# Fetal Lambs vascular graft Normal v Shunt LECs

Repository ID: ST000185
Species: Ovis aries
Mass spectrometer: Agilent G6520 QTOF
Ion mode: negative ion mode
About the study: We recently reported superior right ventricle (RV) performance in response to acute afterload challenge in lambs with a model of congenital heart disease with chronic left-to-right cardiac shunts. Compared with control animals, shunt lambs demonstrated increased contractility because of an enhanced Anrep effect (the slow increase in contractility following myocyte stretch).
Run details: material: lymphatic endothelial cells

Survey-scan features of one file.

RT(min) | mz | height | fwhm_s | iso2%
26.88 | 449.287 | 1.4e3 | 39 | -
26.88 | 390.252 | 1.4e3 | 46 | -
26.88 | 444.969 | 1.3e3 | 8 | -
26.88 | 440.858 | 1.3e3 | 19 | -
26.88 | 396.217 | 1.2e3 | 76 | -
26.88 | 435.283 | 1.1e3 | 24 | -
26.88 | 459.300 | 1.1e3 | 24 | -
26.90 | 201.022 | 1.2e3 | 9 | -
26.90 | 430.974 | 1.2e3 | 6 | -
26.90 | 394.974 | 1.1e3 | 10 | -
26.90 | 208.070 | 1.1e3 | 26 | -
26.90 | 236.178 | 1.0e3 | 16 | -
26.90 | 285.043 | 9.2e2 | 10 | -
26.90 | 264.029 | 9.2e2 | 13 | -
26.91 | 254.904 | 1.8e3 | 15 | -
26.91 | 494.957 | 1.2e3 | 11 | -
26.91 | 1015.980 | 1.1e3 | 14 | -
26.91 | 544.965 | 9.9e2 | 7 | -
26.91 | 461.291 | 9.6e2 | 8 | -
26.91 | 530.965 | 8.9e2 | 7 | -
26.91 | 496.886 | 8.2e2 | 12 | -
26.93 | 282.252 | 1.8e3 | 37 | -
26.93 | 581.366 | 1.6e3 | 25 | -
26.93 | 406.860 | 8.9e2 | 18 | -
26.95 | 253.027 | 1.1e3 | 18 | -
26.96 | 908.059 | 1.1e3 | 9 | -
26.98 | 517.091 | 1.5e3 | 9 | -
26.98 | 241.218 | 1.2e3 | 25 | -
26.98 | 461.297 | 1.2e3 | 12 | -
26.98 | 168.963 | 9.5e2 | 12 | -
26.98 | 1033.978 | 8.4e2 | 21 | -
27.00 | 291.201 | 1.1e3 | 38 | -
27.00 | 434.867 | 9.3e2 | 7 | -
27.01 | 485.133 | 1.3e3 | 11 | -
27.03 | 297.151 | 1.5e3 | 23 | -
27.03 | 115.077 | 1.1e3 | 27 | -
27.03 | 177.039 | 1.1e3 | 48 | -
27.05 | 174.058 | 9.0e2 | 23 | -
27.06 | 249.155 | 1.1e3 | 15 | -
27.06 | 339.200 | 1.0e3 | 10 | -
27.06 | 444.964 | 8.8e2 | 9 | -
27.08 | 284.269 | 1.5e3 | 20 | -
27.08 | 436.861 | 1.4e3 | 7 | -
27.10 | 414.852 | 1.5e3 | 16 | -
27.10 | 408.862 | 1.4e3 | 49 | -
27.10 | 293.183 | 1.3e3 | 25 | -
27.10 | 443.254 | 1.2e3 | 12 | -
27.13 | 143.109 | 1.5e3 | 11 | -
27.13 | 176.927 | 8.4e2 | 8 | -
27.16 | 233.043 | 1.2e3 | 28 | -
27.16 | 335.905 | 1.1e3 | 13 | -
27.16 | 214.916 | 1.0e3 | 35 | -
27.16 | 434.878 | 9.3e2 | 8 | -
27.16 | 417.254 | 9.2e2 | 9 | -
27.16 | 201.115 | 9.2e2 | 13 | -
27.18 | 192.886 | 1.1e3 | 7 | -
27.18 | 208.073 | 1.0e3 | 16 | -
27.18 | 330.981 | 9.5e2 | 23 | -
27.18 | 203.012 | 8.6e2 | 20 | -
27.20 | 234.922 | 1.6e3 | 33 | -
27.20 | 253.022 | 9.8e2 | 19 | -
27.21 | 430.835 | 1.0e3 | 11 | -
27.21 | 264.027 | 8.2e2 | 6 | -
27.23 | 305.221 | 1.0e3 | 40 | -
27.23 | 416.264 | 9.2e2 | 4 | -
27.25 | 186.976 | 1.3e3 | 16 | -
27.25 | 196.885 | 1.2e3 | 10 | -
27.25 | 247.059 | 1.0e3 | 12 | -
27.25 | 210.928 | 1.0e3 | 25 | -
27.25 | 280.235 | 9.1e2 | 49 | -
27.28 | 243.968 | 1.0e3 | 38 | -
27.28 | 268.156 | 8.6e2 | 11 | -
27.28 | 473.268 | 8.5e2 | 11 | -
27.35 | 414.857 | 1.6e3 | 13 | -
27.35 | 280.978 | 1.1e3 | 12 | -
27.35 | 462.896 | 8.1e2 | 9 | -
27.36 | 302.989 | 1.2e3 | 34 | -
27.36 | 978.978 | 8.9e2 | 63 | -
27.38 | 436.858 | 1.5e3 | 19 | -
27.38 | 218.924 | 1.2e3 | 39 | -
27.38 | 176.927 | 8.5e2 | 24 | -
27.38 | 177.041 | 8.5e2 | 5 | -
27.41 | 193.032 | 1.6e3 | 10 | -
27.41 | 252.904 | 1.1e3 | 24 | -
27.41 | 293.891 | 1.1e3 | 28 | -
27.41 | 210.931 | 8.7e2 | 15 | -
27.41 | 416.270 | 8.2e2 | 24 | -
27.43 | 256.236 | 1.7e3 | 26 | -
27.43 | 430.837 | 9.6e2 | 15 | -
27.46 | 208.934 | 1.4e3 | 67 | -
27.46 | 233.926 | 1.3e3 | 14 | -
27.46 | 473.257 | 9.4e2 | 21 | -
27.46 | 171.102 | 8.9e2 | 12 | -
27.46 | 214.912 | 8.7e2 | 17 | -
27.48 | 282.250 | 1.5e3 | 13 | -
27.48 | 994.029 | 1.0e3 | 40 | -
27.48 | 984.985 | 8.2e2 | 13 | -
27.51 | 293.181 | 1.3e3 | 10 | -
27.51 | 256.896 | 1.2e3 | 22 | -
27.51 | 177.038 | 1.1e3 | 25 | -
27.51 | 285.099 | 9.9e2 | 26 | -
27.53 | 222.028 | 1.1e3 | 6 | -
27.53 | 297.153 | 8.7e2 | 23 | -
27.56 | 302.987 | 1.5e3 | 16 | -
27.56 | 252.900 | 1.2e3 | 7 | -
27.56 | 291.198 | 1.2e3 | 18 | -
27.58 | 243.969 | 9.6e2 | 42 | -
27.58 | 250.019 | 8.7e2 | 17 | -
27.61 | 297.149 | 8.4e2 | 15 | -
27.63 | 196.882 | 1.3e3 | 15 | -
27.65 | 282.253 | 1.4e3 | 28 | -
27.65 | 978.975 | 9.5e2 | 12 | -
27.65 | 447.271 | 9.1e2 | 10 | -
27.65 | 1031.012 | 8.2e2 | 58 | -
27.66 | 233.924 | 1.1e3 | 22 | -
27.66 | 396.214 | 1.0e3 | 9 | -
27.66 | 323.009 | 9.1e2 | 18 | -
27.68 | 302.988 | 1.6e3 | 20 | -
27.68 | 294.888 | 9.1e2 | 56 | -
27.70 | 195.029 | 8.1e2 | 65 | -
27.73 | 397.864 | 1.7e3 | 45 | -
27.75 | 291.197 | 1.3e3 | 11 | -
27.75 | 338.891 | 1.2e3 | 8 | -
27.75 | 330.982 | 9.7e2 | 8 | -
27.76 | 278.944 | 1.2e3 | 100 | -
27.76 | 241.216 | 9.6e2 | 38 | -
27.78 | 410.855 | 1.5e3 | 46 | -
27.78 | 171.102 | 1.2e3 | 14 | -
27.78 | 342.958 | 9.7e2 | 22 | -
27.78 | 295.224 | 8.3e2 | 5 | -
27.80 | 438.861 | 1.2e3 | 12 | -
27.81 | 234.924 | 1.3e3 | 11 | -
27.81 | 440.857 | 1.2e3 | 39 | -
27.81 | 354.853 | 9.5e2 | 45 | -
27.81 | 272.884 | 8.2e2 | 25 | -
27.83 | 436.858 | 1.3e3 | 14 | -
27.83 | 116.072 | 9.9e2 | 51 | -
27.83 | 416.871 | 8.3e2 | 20 | -
27.85 | 337.898 | 1.4e3 | 38 | -
27.85 | 280.975 | 9.3e2 | 9 | -
27.85 | 594.771 | 8.5e2 | 40 | -
27.85 | 297.155 | 8.4e2 | 7 | -
27.86 | 293.180 | 1.4e3 | 11 | -
27.88 | 408.861 | 1.4e3 | 60 | -
27.88 | 304.987 | 1.2e3 | 12 | -
27.91 | 439.108 | 9.2e2 | 11 | -
27.91 | 176.927 | 8.4e2 | 20 | -
27.93 | 414.851 | 1.7e3 | 12 | -
27.93 | 256.898 | 1.1e3 | 32 | -
27.93 | 177.042 | 9.9e2 | 10 | -
27.95 | 161.003 | 1.1e3 | 69 | -
27.95 | 807.989 | 1.1e3 | 56 | -
27.95 | 170.835 | 9.2e2 | 7 | -
27.95 | 323.007 | 8.6e2 | 20 | -
27.98 | 201.112 | 1.1e3 | 22 | -
28.00 | 396.216 | 8.9e2 | 37 | -
28.00 | 440.861 | 8.4e2 | 8 | -
28.01 | 285.100 | 8.1e2 | 7 | -
28.03 | 274.879 | 1.1e3 | 50 | -
28.03 | 177.040 | 8.9e2 | 10 | -
28.05 | 266.151 | 1.4e3 | 24 | -
28.05 | 276.947 | 1.4e3 | 18 | -
28.06 | 196.878 | 1.4e3 | 5 | -
28.06 | 223.023 | 1.4e3 | 30 | -
28.06 | 208.067 | 1.4e3 | 7 | -
28.06 | 297.155 | 9.5e2 | 8 | -
28.06 | 330.980 | 9.4e2 | 10 | -
28.08 | 440.853 | 1.3e3 | 10 | -
28.08 | 958.971 | 1.1e3 | 60 | -
28.08 | 280.972 | 9.6e2 | 8 | -
28.08 | 434.883 | 8.2e2 | 6 | -
28.08 | 446.885 | 8.2e2 | 8 | -
28.10 | 305.219 | 1.3e3 | 7 | -
28.10 | 323.011 | 8.9e2 | 9 | -
28.10 | 267.143 | 8.1e2 | 12 | -
28.11 | 210.927 | 9.1e2 | 16 | -
28.11 | 536.809 | 8.6e2 | 28 | -
28.13 | 338.897 | 9.7e2 | 91 | -
28.13 | 181.006 | 9.2e2 | 6 | -
28.15 | 222.027 | 1.2e3 | 49 | -
28.15 | 172.830 | 9.0e2 | 80 | -
28.16 | 339.199 | 1.1e3 | 61 | -
28.16 | 440.862 | 1.1e3 | 7 | -
28.16 | 234.921 | 8.7e2 | 11 | -
28.16 | 177.042 | 8.3e2 | 9 | -
28.18 | 286.910 | 1.5e3 | 8 | -
28.18 | 174.958 | 1.2e3 | 7 | -
28.21 | 473.848 | 1.3e3 | 60 | -
28.23 | 305.214 | 1.3e3 | 8 | -
28.23 | 445.186 | 1.1e3 | 14 | -
28.23 | 241.970 | 9.1e2 | 14 | -
28.23 | 247.054 | 8.2e2 | 8 | -
28.25 | 319.232 | 1.4e3 | 57 | -
28.25 | 234.923 | 1.0e3 | 7 | -
28.25 | 439.115 | 9.1e2 | 14 | -
28.25 | 138.020 | 8.8e2 | 60 | -
28.26 | 440.856 | 1.2e3 | 71 | -
28.26 | 305.219 | 1.1e3 | 11 | -
28.26 | 434.879 | 9.9e2 | 9 | -
28.26 | 209.004 | 9.6e2 | 68 | -
28.28 | 445.190 | 1.3e3 | 13 | -
28.28 | 297.150 | 1.0e3 | 17 | -
28.30 | 304.987 | 1.4e3 | 12 | -
28.30 | 203.010 | 9.7e2 | 12 | -
28.30 | 402.980 | 8.9e2 | 12 | -
28.31 | 473.856 | 8.7e2 | 7 | -
28.33 | 445.264 | 8.9e2 | 11 | -
28.33 | 285.041 | 8.5e2 | 24 | -
28.35 | 337.898 | 1.1e3 | 73 | -
28.35 | 285.100 | 1.0e3 | 14 | -
28.35 | 295.230 | 9.0e2 | 14 | -
28.36 | 706.994 | 1.6e3 | 288 | -
28.36 | 177.040 | 1.2e3 | 42 | -
28.36 | 424.836 | 8.9e2 | 25 | -
28.36 | 256.899 | 8.1e2 | 8 | -
28.38 | 233.924 | 9.5e2 | 93 | -
28.38 | 174.058 | 8.4e2 | 61 | -
28.40 | 284.264 | 1.2e3 | 7 | -
28.40 | 256.895 | 1.0e3 | 10 | -
28.40 | 138.938 | 8.2e2 | 33 | -
28.41 | 436.863 | 1.3e3 | 74 | -
28.41 | 1176.235 | 1.2e3 | 345 | -
28.41 | 280.986 | 1.1e3 | 4 | -
28.41 | 210.929 | 9.2e2 | 20 | -
28.43 | 276.945 | 1.4e3 | 16 | -
28.43 | 335.900 | 1.1e3 | 47 | -
28.43 | 293.888 | 8.9e2 | 13 | -
28.43 | 473.256 | 8.5e2 | 25 | -
28.45 | 208.070 | 1.5e3 | 140 | -
28.45 | 958.971 | 1.3e3 | 56 | -
28.45 | 867.004 | 8.8e2 | 57 | -
28.46 | 194.889 | 1.8e3 | 5 | -
28.46 | 165.015 | 1.1e3 | 13 | -
28.46 | 218.923 | 1.1e3 | 33 | -
28.46 | 434.877 | 1.0e3 | 8 | -
28.48 | 305.217 | 1.5e3 | 5 | -
28.48 | 319.227 | 9.7e2 | 13 | -
28.50 | 203.012 | 1.2e3 | 8 | -
28.53 | 297.153 | 1.0e3 | 20 | -
28.53 | 264.038 | 8.4e2 | 18 | -
28.55 | 216.924 | 1.6e3 | 145 | -
28.55 | 247.056 | 1.1e3 | 21 | -
28.55 | 288.909 | 9.3e2 | 27 | -
28.55 | 241.972 | 8.8e2 | 14 | -
28.56 | 295.226 | 8.6e2 | 27 | -
28.60 | 293.182 | 1.4e3 | 11 | -
28.60 | 323.010 | 1.1e3 | 23 | -
28.60 | 137.037 | 9.0e2 | 13 | -
28.61 | 414.857 | 1.7e3 | 10 | -
28.61 | 339.201 | 1.4e3 | 26 | -
28.61 | 192.885 | 1.3e3 | 10 | -
28.63 | 174.958 | 1.3e3 | 26 | -
28.63 | 984.990 | 9.4e2 | 34 | -
28.63 | 116.072 | 8.9e2 | 21 | -
28.63 | 482.940 | 8.5e2 | 27 | -
28.63 | 234.926 | 8.2e2 | 10 | -
28.65 | 439.112 | 9.8e2 | 12 | -
28.66 | 243.968 | 1.5e3 | 63 | -
28.66 | 370.873 | 1.2e3 | 29 | -
28.68 | 186.972 | 1.1e3 | 112 | -
28.68 | 1016.985 | 9.3e2 | 65 | -
28.68 | 176.925 | 8.5e2 | 19 | -
28.70 | 438.857 | 1.5e3 | 35 | -
28.70 | 174.954 | 1.4e3 | 14 | -
28.70 | 276.943 | 1.4e3 | 12 | -
28.70 | 223.026 | 9.8e2 | 7 | -
28.70 | 994.038 | 8.6e2 | 7 | -
28.70 | 303.991 | 8.1e2 | 8 | -
28.71 | 278.947 | 1.2e3 | 17 | -
28.73 | 284.267 | 1.5e3 | 103 | -
28.73 | 438.852 | 1.4e3 | 8 | -
28.73 | 196.879 | 1.4e3 | 41 | -
28.73 | 297.151 | 8.4e2 | 11 | -
28.75 | 439.120 | 1.1e3 | 22 | -
28.75 | 218.925 | 1.0e3 | 27 | -
28.75 | 241.216 | 1.0e3 | 30 | -
28.75 | 165.013 | 9.1e2 | 6 | -
28.76 | 201.112 | 1.2e3 | 44 | -
28.76 | 241.218 | 9.8e2 | 23 | -
28.76 | 267.147 | 8.4e2 | 16 | -
28.78 | 414.847 | 1.3e3 | 12 | -
28.78 | 222.027 | 1.1e3 | 62 | -
28.78 | 181.004 | 1.0e3 | 21 | -
28.80 | 370.867 | 9.2e2 | 6 | -
28.83 | 305.217 | 1.3e3 | 33 | -
28.85 | 278.943 | 1.4e3 | 72 | -
28.85 | 209.005 | 8.9e2 | 35 | -
28.86 | 978.978 | 1.6e3 | 76 | -
28.86 | 342.961 | 1.0e3 | 26 | -
28.86 | 156.949 | 8.6e2 | 16 | -
28.86 | 855.981 | 8.6e2 | 51 | -
28.88 | 438.855 | 1.4e3 | 9 | -
28.88 | 691.975 | 1.2e3 | 257 | -
28.88 | 370.874 | 1.0e3 | 6 | -
28.90 | 344.967 | 8.7e2 | 24 | -
28.91 | 304.987 | 1.5e3 | 55 | -
28.91 | 171.100 | 1.1e3 | 26 | -
28.91 | 129.091 | 1.1e3 | 49 | -
28.91 | 256.901 | 9.8e2 | 15 | -
28.91 | 165.006 | 8.6e2 | 7 | -
28.93 | 406.865 | 1.0e3 | 102 | -
28.95 | 141.016 | 1.6e3 | 147 | -
28.95 | 276.947 | 1.5e3 | 36 | -
28.95 | 252.902 | 1.1e3 | 11 | -
28.95 | 434.875 | 1.0e3 | 24 | -
28.95 | 234.921 | 1.0e3 | 42 | -
28.95 | 247.053 | 9.2e2 | 15 | -
28.98 | 370.869 | 1.0e3 | 23 | -
29.00 | 286.911 | 1.5e3 | 36 | -
29.00 | 807.990 | 1.1e3 | 56 | -
29.00 | 969.000 | 1.1e3 | 94 | -
29.00 | 249.150 | 8.5e2 | 10 | -
29.01 | 208.934 | 1.3e3 | 49 | -
29.01 | 997.013 | 1.2e3 | 142 | -
29.01 | 201.115 | 9.1e2 | 16 | -
29.01 | 335.904 | 8.6e2 | 9 | -
29.03 | 305.219 | 1.6e3 | 29 | -
29.03 | 241.215 | 1.2e3 | 9 | -
29.03 | 365.020 | 8.3e2 | 29 | -
29.05 | 438.861 | 1.3e3 | 8 | -
29.05 | 218.928 | 9.9e2 | 20 | -
29.05 | 161.003 | 9.7e2 | 79 | -
29.05 | 274.882 | 8.6e2 | 38 | -
29.06 | 233.044 | 1.6e3 | 96 | -
29.06 | 174.956 | 1.2e3 | 19 | -
29.06 | 280.980 | 1.2e3 | 19 | -
29.06 | 310.900 | 1.1e3 | 29 | -
29.06 | 361.009 | 1.0e3 | 14 | -
29.06 | 177.042 | 9.5e2 | 14 | -
29.06 | 544.966 | 8.4e2 | 25 | -
29.08 | 194.933 | 1.8e3 | 17 | -
29.08 | 253.025 | 8.4e2 | 47 | -
29.10 | 194.892 | 1.8e3 | 9 | -
29.10 | 201.112 | 1.5e3 | 17 | -
29.10 | 1008.024 | 9.4e2 | 93 | -
29.10 | 172.829 | 8.6e2 | 13 | -
29.11 | 395.868 | 1.2e3 | 55 | -
29.11 | 443.257 | 9.4e2 | 14 | -
29.11 | 297.154 | 8.8e2 | 32 | -
29.11 | 433.292 | 8.3e2 | 13 | -
29.11 | 404.983 | 8.1e2 | 27 | -
29.13 | 436.863 | 1.4e3 | 37 | -
29.15 | 280.235 | 1.2e3 | 39 | -
29.15 | 256.896 | 1.0e3 | 16 | -
29.16 | 233.041 | 1.1e3 | 7 | -
29.16 | 445.193 | 1.1e3 | 9 | -
29.16 | 1016.982 | 9.3e2 | 9 | -
29.16 | 1186.147 | 8.2e2 | 51 | -
29.18 | 398.861 | 1.3e3 | 49 | -
29.18 | 994.027 | 1.2e3 | 38 | -
29.18 | 342.959 | 1.1e3 | 21 | -
29.18 | 432.902 | 8.4e2 | 33 | -
29.20 | 218.923 | 1.4e3 | 18 | -
29.20 | 414.857 | 1.4e3 | 13 | -
29.20 | 402.972 | 8.7e2 | 20 | -
29.20 | 484.944 | 8.3e2 | 6 | -
29.21 | 410.856 | 1.7e3 | 65 | -
29.21 | 116.073 | 9.5e2 | 33 | -
29.21 | 380.975 | 9.4e2 | 27 | -
29.21 | 171.101 | 8.7e2 | 9 | -
29.23 | 156.949 | 9.1e2 | 106 | -
29.23 | 202.029 | 8.4e2 | 10 | -
29.25 | 968.998 | 1.1e3 | 43 | -
29.28 | 456.832 | 1.4e3 | 30 | -
29.28 | 288.913 | 8.7e2 | 19 | -
29.29 | 319.230 | 1.2e3 | 86 | -
29.29 | 445.185 | 1.1e3 | 13 | -
29.29 | 1008.033 | 8.7e2 | 19 | -
29.31 | 293.185 | 1.3e3 | 19 | -
29.31 | 476.844 | 1.1e3 | 32 | -
29.31 | 335.900 | 8.5e2 | 50 | -
29.33 | 339.198 | 1.1e3 | 63 | -
29.33 | 535.809 | 9.4e2 | 37 | -
29.33 | 321.211 | 8.4e2 | 21 | -
29.38 | 397.867 | 1.2e3 | 7 | -
29.38 | 439.114 | 1.2e3 | 65 | -
29.39 | 414.852 | 1.3e3 | 13 | -
29.41 | 266.151 | 1.8e3 | 117 | -
29.41 | 855.976 | 8.5e2 | 21 | -
29.43 | 194.933 | 1.5e3 | 16 | -
29.43 | 445.193 | 1.0e3 | 17 | -
29.43 | 402.975 | 9.3e2 | 6 | -
29.44 | 352.854 | 1.4e3 | 83 | -
29.48 | 304.988 | 1.4e3 | 18 | -
29.48 | 201.111 | 1.1e3 | 16 | -
29.48 | 223.020 | 1.1e3 | 10 | -
29.49 | 440.860 | 1.1e3 | 6 | -
29.49 | 361.004 | 1.0e3 | 19 | -
29.49 | 295.228 | 9.2e2 | 36 | -
29.53 | 985.001 | 8.4e2 | 19 | -
29.53 | 337.899 | 8.1e2 | 20 | -
29.54 | 297.149 | 1.1e3 | 12 | -
29.54 | 181.004 | 1.0e3 | 20 | -
29.54 | 172.830 | 9.2e2 | 60 | -
29.54 | 380.978 | 8.3e2 | 9 | -
29.56 | 241.216 | 1.1e3 | 87 | -
29.56 | 310.900 | 1.0e3 | 37 | -
29.58 | 297.154 | 9.3e2 | 16 | -
29.58 | 122.967 | 8.2e2 | 34 | -
29.61 | 339.201 | 1.3e3 | 13 | -
